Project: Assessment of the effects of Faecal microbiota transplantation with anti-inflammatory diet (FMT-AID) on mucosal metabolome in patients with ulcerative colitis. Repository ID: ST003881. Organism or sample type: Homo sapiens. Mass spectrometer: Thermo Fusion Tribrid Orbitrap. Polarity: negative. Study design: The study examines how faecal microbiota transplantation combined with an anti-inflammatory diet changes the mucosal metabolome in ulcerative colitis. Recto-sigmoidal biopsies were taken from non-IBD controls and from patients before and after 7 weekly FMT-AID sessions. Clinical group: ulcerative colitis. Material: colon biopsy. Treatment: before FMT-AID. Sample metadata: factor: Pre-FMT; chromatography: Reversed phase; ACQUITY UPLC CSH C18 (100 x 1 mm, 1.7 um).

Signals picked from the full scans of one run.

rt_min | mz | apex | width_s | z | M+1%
9.57 | 492.181 | 1.1e5 | 14 | - | -
9.57 | 377.158 | 9.6e4 | 13 | - | -
9.57 | 785.475 | 8.6e4 | 13 | 1 | 41
9.57 | 684.424 | 8.0e4 | 5 | - | -
9.57 | 128.950 | 7.9e4 | 155 | - | -
9.57 | 227.129 | 6.8e4 | 13 | - | -
9.57 | 331.192 | 4.6e4 | 9 | - | -
9.57 | 686.421 | 4.6e4 | 14 | 1 | 44
9.57 | 700.437 | 4.4e4 | 14 | 1 | 39
9.57 | 255.080 | 3.7e4 | 7 | - | -
9.57 | 672.405 | 2.8e4 | 14 | 1 | 41
9.57 | 640.401 | 2.5e4 | 14 | 1 | 36
9.57 | 714.453 | 2.3e4 | 14 | - | -
9.57 | 211.134 | 2.0e4 | 11 | - | -
9.57 | 323.187 | 1.7e4 | 34 | - | -
9.57 | 486.228 | 1.3e4 | 14 | - | -
9.60 | 221.155 | 9.2e4 | 7 | - | -
9.60 | 329.153 | 5.6e4 | 7 | - | -
9.60 | 210.077 | 5.2e4 | 7 | - | -
9.60 | 209.155 | 5.0e4 | 14 | - | -
9.60 | 355.176 | 4.6e4 | 7 | - | -
9.60 | 173.538 | 4.2e4 | 11 | - | -
9.60 | 172.958 | 2.8e4 | 16 | - | -
9.60 | 337.166 | 2.8e4 | 9 | - | -
9.60 | 504.202 | 2.7e4 | 9 | - | -
9.60 | 195.139 | 2.6e4 | 7 | - | -
9.60 | 429.151 | 2.6e4 | 7 | - | -
9.60 | 218.963 | 2.3e4 | 21 | - | -
9.60 | 423.133 | 1.8e4 | 7 | - | -
9.60 | 624.297 | 1.5e4 | 7 | - | -
9.60 | 365.197 | 1.2e4 | 11 | - | -
9.60 | 462.261 | 1.2e4 | 13 | - | -
9.60 | 100.926 | 1.0e4 | 98 | - | -
9.63 | 244.138 | 7.5e4 | 9 | - | -
9.63 | 377.234 | 6.4e4 | 11 | 1 | 25
9.63 | 339.182 | 4.8e4 | 9 | - | -
9.63 | 280.083 | 4.4e4 | 5 | - | -
9.63 | 255.160 | 4.3e4 | 11 | - | -
9.63 | 315.197 | 4.1e4 | 7 | - | -
9.63 | 325.202 | 3.8e4 | 11 | - | -
9.63 | 453.286 | 3.0e4 | 14 | - | -
9.63 | 397.260 | 2.6e4 | 18 | - | -
9.63 | 279.160 | 2.2e4 | 12 | - | -
9.63 | 338.234 | 1.9e4 | 13 | - | -
9.63 | 299.187 | 1.6e4 | 16 | - | -
9.63 | 407.280 | 1.6e4 | 9 | - | -
9.63 | 271.073 | 1.3e4 | 21 | - | -
9.63 | 287.187 | 1.2e4 | 12 | - | -
9.63 | 568.267 | 1.1e4 | 16 | - | -
9.66 | 591.319 | 1.2e5 | 9 | 1 | 34
9.66 | 401.195 | 6.1e4 | 7 | - | -
9.66 | 169.123 | 5.3e4 | 7 | - | -
9.66 | 464.315 | 3.3e4 | 20 | - | -
9.66 | 355.249 | 3.0e4 | 16 | - | -
9.66 | 251.129 | 2.0e4 | 7 | - | -
9.66 | 481.300 | 1.7e4 | 14 | - | -
9.66 | 130.929 | 1.2e4 | 12 | - | -
9.69 | 146.938 | 3.9e4 | 89 | - | -
9.69 | 327.218 | 3.3e4 | 30 | - | -
9.69 | 90.994 | 3.0e4 | 48 | - | -
9.69 | 411.275 | 2.1e4 | 11 | - | -
9.69 | 451.271 | 1.6e4 | 7 | - | -
9.69 | 239.068 | 1.3e4 | 7 | - | -
9.72 | 413.218 | 1.1e5 | 9 | - | -
9.72 | 227.165 | 5.9e4 | 7 | - | -
9.72 | 343.140 | 5.7e4 | 9 | - | -
9.72 | 463.231 | 5.2e4 | 7 | - | -
9.72 | 399.203 | 5.0e4 | 7 | - | -
9.72 | 491.229 | 3.1e4 | 9 | - | -
9.72 | 527.196 | 3.1e4 | 7 | - | -
9.72 | 496.263 | 2.9e4 | 5 | - | -
9.72 | 465.249 | 2.8e4 | 7 | - | -
9.72 | 437.267 | 1.9e4 | 12 | - | -
9.72 | 295.156 | 1.9e4 | 14 | - | -
9.72 | 326.234 | 1.6e4 | 9 | - | -
9.72 | 580.495 | 1.4e4 | 21 | - | -
9.72 | 392.208 | 1.2e4 | 21 | - | -
9.72 | 329.197 | 1.0e4 | 12 | - | -
9.72 | 384.149 | 9.9e3 | 11 | - | -
9.72 | 100.935 | 9.8e3 | 25 | - | -
9.72 | 68.996 | 9.7e3 | 46 | - | -
9.75 | 231.160 | 8.5e4 | 14 | - | -
9.75 | 425.302 | 5.8e4 | 11 | - | -
9.75 | 381.265 | 5.6e4 | 14 | - | -
9.75 | 229.181 | 2.4e4 | 7 | - | -
9.75 | 357.265 | 1.6e4 | 16 | - | -
9.75 | 581.239 | 1.6e4 | 27 | - | -
9.75 | 173.118 | 1.5e4 | 16 | - | -
9.75 | 295.191 | 1.2e4 | 7 | - | -
9.75 | 182.046 | 9.4e3 | 12 | - | -
9.75 | 179.071 | 9.3e3 | 16 | - | -
9.78 | 373.184 | 6.4e4 | 7 | - | -
9.78 | 435.151 | 6.3e4 | 7 | - | -
9.78 | 435.273 | 5.1e4 | 7 | - | -
9.78 | 506.325 | 2.3e4 | 23 | - | -
9.78 | 387.195 | 2.2e4 | 14 | - | -
9.78 | 375.218 | 1.5e4 | 28 | - | -
9.78 | 201.113 | 1.2e4 | 29 | - | -
9.78 | 457.191 | 1.1e4 | 9 | - | -
9.78 | 698.514 | 9.5e3 | 14 | - | -
9.81 | 535.266 | 1.1e5 | 5 | - | -
9.81 | 431.185 | 8.2e4 | 5 | - | -
9.81 | 595.351 | 7.9e4 | 7 | - | -
9.81 | 349.202 | 3.4e4 | 27 | - | -
9.81 | 287.223 | 3.1e4 | 34 | - | -
9.81 | 213.150 | 2.1e4 | 11 | - | -
9.81 | 427.158 | 1.5e4 | 16 | - | -
9.81 | 525.282 | 1.3e4 | 12 | - | -
9.81 | 542.313 | 1.3e4 | 12 | - | -
9.84 | 333.192 | 1.3e4 | 11 | - | -
9.84 | 257.140 | 1.1e4 | 16 | - | -
9.87 | 267.124 | 9.2e4 | 7 | - | -
9.87 | 426.217 | 8.9e4 | 7 | - | -
9.87 | 311.186 | 6.6e4 | 7 | - | -
9.87 | 359.223 | 5.2e4 | 12 | 1 | 24
9.87 | 453.236 | 4.9e4 | 7 | - | -
9.87 | 464.302 | 4.4e4 | 7 | - | -
9.87 | 222.077 | 4.2e4 | 7 | - | -
9.87 | 249.113 | 2.7e4 | 14 | - | -
9.87 | 601.325 | 8.5e3 | 9 | - | -
9.90 | 387.287 | 1.2e5 | 7 | - | -
9.90 | 257.176 | 8.0e4 | 12 | - | -
9.90 | 241.145 | 6.1e4 | 12 | - | -
9.90 | 469.365 | 4.5e4 | 7 | - | -
9.90 | 636.350 | 3.9e4 | 27 | - | -
9.90 | 193.100 | 1.9e4 | 28 | - | -
9.90 | 281.176 | 1.4e4 | 14 | - | -
9.90 | 495.333 | 1.4e4 | 16 | - | -
9.90 | 194.906 | 1.4e4 | 16 | - | -
9.90 | 341.161 | 1.2e4 | 9 | - | -
9.90 | 510.253 | 9.9e3 | 7 | - | -
9.90 | 138.020 | 8.5e3 | 18 | - | -
9.93 | 433.191 | 6.6e4 | 21 | 1 | 22
9.93 | 574.423 | 6.2e4 | 18 | 1 | 38
9.93 | 526.294 | 5.1e4 | 18 | - | -
9.93 | 451.164 | 4.7e4 | 14 | - | -
9.93 | 490.166 | 4.1e4 | 11 | 1 | 28
9.93 | 91.013 | 3.3e4 | 27 | - | -
9.93 | 303.223 | 3.1e4 | 20 | - | -
9.93 | 717.438 | 3.0e4 | 11 | - | -
9.93 | 678.486 | 2.8e4 | 9 | - | -
9.93 | 690.396 | 2.5e4 | 9 | - | -
9.93 | 283.243 | 2.2e4 | 21 | - | -
9.93 | 305.176 | 2.2e4 | 12 | - | -
9.93 | 313.079 | 2.1e4 | 9 | - | -
9.93 | 607.474 | 2.1e4 | 11 | - | -
9.93 | 339.164 | 2.0e4 | 27 | - | -
9.93 | 303.291 | 2.0e4 | 7 | - | -
9.93 | 616.285 | 1.8e4 | 21 | - | -
9.93 | 453.159 | 1.8e4 | 11 | - | -
9.93 | 432.161 | 1.8e4 | 21 | - | -
9.93 | 558.333 | 1.7e4 | 25 | - | -
9.93 | 480.427 | 1.7e4 | 11 | - | -
9.93 | 269.176 | 1.6e4 | 16 | - | -
9.93 | 363.210 | 1.5e4 | 7 | - | -
9.93 | 325.148 | 1.3e4 | 89 | - | -
9.93 | 449.163 | 1.3e4 | 18 | - | -
9.93 | 130.929 | 1.3e4 | 12 | - | -
9.93 | 610.268 | 1.2e4 | 14 | - | -
9.93 | 367.249 | 1.2e4 | 9 | - | -
9.93 | 417.214 | 1.1e4 | 11 | - | -
9.93 | 511.328 | 1.0e4 | 16 | - | -
9.93 | 501.178 | 9.6e3 | 12 | - | -
9.96 | 403.158 | 1.3e5 | 21 | 1 | 16
9.96 | 371.220 | 1.0e5 | 21 | 1 | 24
9.96 | 488.315 | 6.8e4 | 27 | - | -
9.96 | 243.197 | 5.8e4 | 9 | - | -
9.96 | 201.150 | 5.2e4 | 7 | - | -
9.96 | 580.235 | 2.9e4 | 25 | - | -
9.96 | 343.213 | 2.9e4 | 11 | - | -
9.96 | 401.149 | 2.8e4 | 7 | - | -
9.96 | 337.133 | 2.7e4 | 7 | - | -
9.96 | 238.072 | 2.0e4 | 9 | - | -
9.96 | 300.255 | 2.0e4 | 11 | - | -
9.96 | 376.985 | 1.8e4 | 7 | - | -
9.96 | 439.208 | 1.8e4 | 21 | - | -
9.96 | 362.242 | 1.4e4 | 7 | - | -
9.96 | 213.015 | 1.1e4 | 16 | - | -
9.96 | 259.028 | 1.0e4 | 12 | - | -
9.96 | 120.077 | 8.8e3 | 14 | - | -
9.99 | 240.132 | 9.3e3 | 14 | - | -
10.02 | 330.762 | 6.0e4 | 7 | - | -
10.02 | 173.539 | 5.6e4 | 16 | - | -
10.02 | 483.380 | 5.2e4 | 9 | 1 | 29
10.02 | 581.363 | 4.4e4 | 7 | 1 | 38
10.02 | 145.923 | 2.1e4 | 69 | - | -
10.02 | 439.383 | 1.7e4 | 7 | - | -
10.02 | 481.364 | 1.6e4 | 7 | - | -
10.02 | 697.590 | 1.6e4 | 7 | - | -
10.02 | 567.348 | 8.9e3 | 7 | - | -
10.05 | 719.541 | 8.9e4 | 9 | 1 | 45
10.05 | 705.525 | 8.8e4 | 9 | 1 | 44
10.05 | 874.667 | 6.9e4 | 9 | 1 | 51
10.05 | 691.509 | 5.0e4 | 7 | 1 | 41
10.05 | 733.556 | 4.8e4 | 9 | 1 | 53
10.05 | 339.166 | 3.5e4 | 11 | - | -
10.05 | 497.360 | 3.3e4 | 7 | - | -
10.05 | 556.326 | 3.0e4 | 9 | - | -
10.05 | 380.281 | 2.5e4 | 11 | - | -
10.05 | 109.838 | 2.4e4 | 7 | - | -
